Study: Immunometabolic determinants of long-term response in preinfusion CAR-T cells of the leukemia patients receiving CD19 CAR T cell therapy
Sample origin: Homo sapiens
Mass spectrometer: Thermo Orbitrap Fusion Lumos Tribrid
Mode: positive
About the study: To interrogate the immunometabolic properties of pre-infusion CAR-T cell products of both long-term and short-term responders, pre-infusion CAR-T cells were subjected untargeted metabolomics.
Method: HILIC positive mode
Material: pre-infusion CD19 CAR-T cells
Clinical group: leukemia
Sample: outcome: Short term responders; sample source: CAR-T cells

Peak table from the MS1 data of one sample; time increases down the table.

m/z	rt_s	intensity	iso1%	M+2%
176.962	527	9.3e4	-	-
540.856	527	9.2e4	-	-
340.931	528	6.0e5	-	-
353.921	528	2.5e5	-	-
616.760	528	1.5e5	-	-
333.921	528	1.1e5	-	-
578.841	528	9.9e4	-	-
260.965	528	9.8e4	-	-
302.064	528	9.4e4	-	-
87.092	528	7.0e5	-	-
122.096	529	8.9e5	-	-
83.060	530	4.8e5	-	-
391.884	530	1.1e5	-	-
137.071	530	1.2e5	-	-
386.949	531	1.3e5	-	-
95.060	532	3.0e5	-	-
293.908	532	2.6e5	-	-
188.139	532	1.7e5	-	-
350.858	532	1.7e5	-	-
324.928	532	3.1e5	-	-
380.858	532	2.7e5	-	-
295.903	532	1.1e5	-	-
362.913	532	1.0e5	-	-
380.924	532	9.8e4	-	-
374.872	532	9.1e4	-	-
96.044	533	4.7e5	-	-
314.906	533	1.4e5	-	-
346.009	533	9.6e4	-	-
83.060	534	5.1e5	-	-
90.091	534	4.8e5	-	-
155.082	534	1.6e5	-	-
219.098	534	1.3e5	-	-
74.096	534	8.6e5	-	-
127.087	534	5.0e5	-	-
126.136	534	4.0e5	-	-
104.071	534	3.3e5	-	-
126.055	534	2.9e5	-	-
132.102	534	2.5e5	-	-
117.102	534	1.2e5	-	-
112.050	535	7.1e5	-	-
346.041	535	7.0e5	10	-
129.102	535	5.3e5	-	-
96.044	535	5.1e5	-	-
111.055	535	2.8e5	-	-
189.123	535	1.5e5	-	-
137.071	535	1.4e5	-	-
141.066	535	1.4e5	-	-
123.100	535	1.1e5	-	-
174.124	535	1.1e5	-	-
175.108	535	9.9e4	-	-
134.045	536	5.0e5	-	-
293.098	536	2.7e5	-	-
392.883	536	1.9e5	-	-
452.847	536	1.3e5	-	-
180.088	537	9.6e4	-	-
396.055	538	2.1e5	-	-
262.907	538	1.8e5	-	-
522.009	538	1.4e5	-	-
546.045	538	1.2e5	-	-
727.122	538	1.0e5	-	-
395.071	538	9.8e4	-	-
380.060	538	9.7e4	-	-
408.029	538	9.1e4	-	-
124.052	539	6.1e5	-	-
95.060	539	3.2e5	-	-
283.019	539	2.5e5	-	-
87.092	539	7.4e5	-	-
123.055	539	6.1e5	7	-
90.091	539	5.6e5	-	-
83.060	539	5.6e5	-	-
243.027	539	2.4e5	-	-
236.957	539	1.6e5	-	-
215.139	539	1.6e5	-	-
151.097	539	1.4e5	-	-
185.092	539	1.1e5	-	-
94.065	539	9.2e4	-	-
252.020	540	4.2e5	18	-
99.055	540	2.6e5	-	-
344.119	540	1.2e5	-	-
122.081	540	1.2e5	-	-
336.141	540	1.2e5	36	-
403.082	540	4.9e5	12	-
501.059	540	3.1e5	-	-
513.015	540	2.8e5	22	45
228.020	540	2.7e5	-	-
229.004	540	1.6e5	-	-
156.042	540	1.2e5	-	-
722.176	540	1.2e5	-	-
744.158	540	1.1e5	-	-
492.156	541	1.5e5	-	-
335.095	542	9.9e5	12	-
739.211	542	8.0e5	27	9
85.028	542	7.7e5	5	-
397.074	542	7.7e5	13	10
87.092	542	6.8e5	-	-
341.108	542	6.1e5	16	-
305.085	542	4.9e5	-	-
104.071	542	4.0e5	-	-
300.129	542	3.3e5	-	-
773.148	542	2.2e5	32	30
